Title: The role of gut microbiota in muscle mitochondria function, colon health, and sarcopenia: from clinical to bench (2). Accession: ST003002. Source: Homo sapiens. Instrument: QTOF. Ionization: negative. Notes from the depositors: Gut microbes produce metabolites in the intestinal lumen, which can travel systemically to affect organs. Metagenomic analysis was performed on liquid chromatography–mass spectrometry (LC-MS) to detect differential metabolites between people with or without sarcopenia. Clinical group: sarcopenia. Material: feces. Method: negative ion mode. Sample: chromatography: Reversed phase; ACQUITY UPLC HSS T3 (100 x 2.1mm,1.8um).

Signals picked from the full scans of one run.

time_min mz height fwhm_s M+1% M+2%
2.06 218.103 2.6e4 3 7 -
2.06 342.968 1.7e3 3 - -
2.06 306.991 1.7e3 3 - -
2.06 146.083 1.5e3 3 - -
2.14 294.044 2.2e3 6 16 -
2.19 216.088 2.5e3 4 16 -
2.19 229.155 2.3e3 4 - -
2.22 143.865 2.6e3 128 - -
2.23 253.119 2.4e3 3 15 -
2.26 206.046 3.4e3 3 - -
2.27 160.041 7.1e3 4 11 -
2.31 254.067 3.0e3 4 15 -
2.32 195.053 5.1e4 2 5 -
2.32 184.062 2.4e3 3 - -
2.32 180.029 2.4e3 3 - -
2.33 211.047 3.4e3 3 - -
2.33 453.198 1.4e3 6 28 -
2.35 216.124 1.9e3 3 - -
2.36 208.114 5.0e3 3 12 -
2.36 123.045 1.6e3 4 - -
2.38 203.083 5.6e3 3 13 -
2.39 129.056 2.5e3 5 - -
2.40 145.051 2.0e4 3 5 -
2.40 269.915 1.5e3 4 - -
2.41 131.072 6.1e4 3 5 -
2.41 101.061 3.4e3 3 - -
2.41 255.936 2.6e3 4 - -
2.41 83.051 2.5e3 3 - -
2.41 85.066 1.9e3 3 - -
2.42 257.933 1.6e3 3 - -
2.44 198.033 4.1e3 3 10 30
2.45 269.066 1.7e3 3 - -
2.55 453.198 1.8e3 5 24 -
2.56 143.071 2.1e3 6 - -
2.57 81.035 1.4e3 3 - -
2.58 123.045 1.5e4 3 7 -
2.58 225.076 1.2e4 3 8 -
2.58 163.076 4.9e3 3 13 -
2.58 101.025 4.0e3 3 - -
2.58 207.066 3.5e3 3 - -
2.58 385.917 3.0e3 3 12 85
2.58 451.160 2.9e3 2 20 -
2.58 349.941 2.9e3 3 18 57
2.58 261.054 2.4e3 3 - -
2.60 324.023 5.0e3 3 16 19
2.60 209.068 3.0e3 2 - -
2.63 323.077 2.0e3 3 17 -
2.70 157.087 1.8e4 3 7 -
2.76 223.061 1.9e3 3 - -
2.77 383.128 5.5e3 3 17 -
2.77 225.087 3.5e3 2 - -
2.77 176.837 1.9e3 5 - -
2.77 178.834 1.8e3 5 - -
2.78 269.114 1.5e3 3 - -
2.79 137.061 2.0e4 3 7 -
2.79 181.051 1.7e4 3 8 -
2.80 341.891 3.0e3 3 - -
2.80 343.889 2.7e3 3 - -
2.83 213.076 2.6e3 3 - -
2.83 145.051 2.3e3 3 - -
2.85 138.056 1.4e3 3 - -
2.95 206.046 2.8e4 3 7 -
2.95 162.056 6.1e3 3 - -
2.95 160.040 2.2e3 3 - -
3.02 254.078 6.0e3 3 11 -
3.02 307.085 2.4e3 3 - -
3.04 183.083 8.2e4 3 6 1
3.04 139.092 5.4e3 3 9 -
3.04 343.923 2.9e3 3 - -
3.04 345.921 2.7e3 3 16 32
3.04 182.076 1.7e3 3 - -
3.05 230.103 1.5e3 5 - -
3.08 229.098 6.8e3 3 - -
3.09 87.046 7.1e4 3 3 -
3.09 159.066 4.0e3 3 - -
3.12 397.186 3.3e3 3 23 -
3.12 109.030 1.4e3 4 - -
3.17 375.130 1.6e3 3 - -
3.17 411.106 1.5e3 3 - -
3.17 255.088 1.5e3 3 - -
3.17 438.125 1.5e3 3 - -
3.18 229.098 2.2e3 3 - -
3.24 285.170 2.8e3 3 23 -
3.26 305.070 2.2e5 3 8 3
3.26 327.052 4.2e3 4 15 -
3.26 225.113 3.0e3 3 - -
3.33 380.156 4.0e3 3 18 -
3.33 416.133 2.3e3 2 - -
3.34 207.066 2.5e4 3 9 -
3.34 367.907 3.8e3 3 13 93
3.34 443.152 1.8e3 2 - -
3.35 307.086 1.7e4 3 8 4
3.36 107.051 6.7e3 3 - -
3.37 377.134 1.7e3 3 23 -
3.40 299.149 1.6e3 3 22 -
3.44 331.118 2.2e3 3 20 -
3.47 209.082 4.2e3 3 - -
3.48 185.038 2.3e3 6 15 -
3.49 209.046 1.8e3 9 - -
3.53 190.051 2.4e4 3 8 -
3.53 243.124 1.3e4 3 12 -
3.53 146.062 8.9e3 3 10 -
3.54 195.811 7.4e3 208 - -
3.58 159.066 2.5e4 3 6 -
3.58 115.077 5.2e3 3 7 -
3.58 321.904 1.4e3 3 - -
3.59 285.171 2.8e3 3 - -
3.61 119.053 1.7e3 20 - -
3.63 361.139 1.4e3 3 - -
3.64 217.108 2.6e3 3 - -
3.65 331.931 2.4e3 3 - -
3.65 333.928 1.4e3 3 - -
3.65 407.133 1.4e3 3 - -
3.66 207.066 6.0e3 3 10 -
3.66 243.124 2.4e3 3 - -
3.66 323.161 2.3e3 6 18 -
3.67 145.087 2.8e3 22 - -
3.68 321.145 2.1e3 3 19 -
3.68 306.098 2.5e3 2 - -
3.70 241.108 1.6e4 3 12 -
3.70 227.129 1.7e3 3 - -
3.71 181.087 1.5e3 3 - -
3.73 159.066 1.4e3 3 - -
3.74 355.104 2.0e3 3 21 -
3.77 173.082 1.1e4 3 7 -
3.86 283.155 1.5e3 3 - -
3.87 301.166 1.2e5 3 10 1
3.87 426.029 5.1e3 3 20 59
3.87 364.161 3.4e3 3 14 -
3.87 462.006 1.6e3 3 - -
3.87 464.003 1.5e3 3 - -
3.88 209.082 1.1e4 3 10 -
3.88 361.222 1.7e3 6 25 -
3.91 285.171 1.6e3 3 - -
3.93 287.186 1.8e3 3 - -
3.93 402.155 2.9e3 4 20 -
3.94 165.056 6.4e3 3 9 -
3.99 323.161 6.9e3 3 14 -
4.00 98.067 8.6e4 3 4 -
4.00 156.072 6.1e4 3 6 1
4.00 112.082 5.5e3 3 - -
4.00 318.909 1.9e3 3 - -
4.00 316.912 1.9e3 3 - -
4.00 359.137 1.6e3 6 - -
4.01 97.060 2.9e3 4 - -
4.01 155.065 1.8e3 4 - -
4.07 125.874 1.8e3 5 - -
4.07 204.067 8.1e4 3 8 1
4.07 220.061 1.2e4 3 11 -
4.07 158.061 7.8e3 3 12 -
4.07 144.045 5.7e3 4 10 -
4.07 328.931 3.1e3 3 16 54
4.07 128.051 2.8e3 3 16 -
4.07 146.061 1.5e3 4 - -
4.07 174.056 1.5e3 4 - -
4.07 130.066 1.4e3 4 - -
4.07 423.119 1.4e3 3 32 -
4.07 116.050 1.4e3 3 - -
4.08 249.051 1.8e3 4 - -
4.12 101.061 4.7e4 3 4 -
4.12 335.161 1.6e3 7 - -
4.14 319.128 1.6e3 3 - -
4.17 199.805 4.1e3 208 - -
4.17 291.126 2.4e3 4 16 -
4.17 327.087 2.4e3 3 25 -
4.17 367.212 2.3e3 3 22 -
4.21 231.123 2.1e3 3 - -
4.22 221.843 3.4e3 10 - -
4.22 301.144 2.3e3 3 18 -
4.25 307.166 1.8e3 4 - -
4.26 241.050 2.5e3 7 17 -
4.27 164.836 1.9e3 145 - -
4.27 101.061 7.9e4 3 3 -
4.27 245.082 6.1e4 3 10 1
4.27 243.066 1.1e4 3 12 -
4.27 281.058 9.5e3 3 16 31
4.27 369.946 7.4e3 4 14 52
4.27 162.839 6.8e3 154 - -
4.27 61.989 6.7e3 4 - -
4.27 405.923 6.1e3 4 16 92
4.27 308.077 5.0e3 4 17 -
4.27 123.045 3.5e3 4 - -
4.27 409.917 1.7e3 4 - -
4.28 315.123 1.7e4 3 17 3
4.28 160.842 7.3e3 172 - -
4.28 165.041 2.5e3 3 14 -
4.28 378.118 1.8e3 3 21 -
4.29 403.152 2.4e3 3 21 36
4.29 165.056 2.2e3 2 - -
4.30 430.170 2.8e3 3 22 -
4.30 367.175 1.7e3 3 - -
4.32 635.307 4.3e3 4 33 9
4.32 157.087 1.6e3 34 - -
4.33 165.072 1.9e4 3 8 -
4.33 121.082 1.4e4 3 7 -
4.36 143.865 1.4e3 24 - -
4.37 307.166 1.8e3 3 - -
4.37 141.868 2.2e3 24 - -
4.38 221.843 3.8e3 24 - -
4.41 235.000 2.0e4 3 9 7
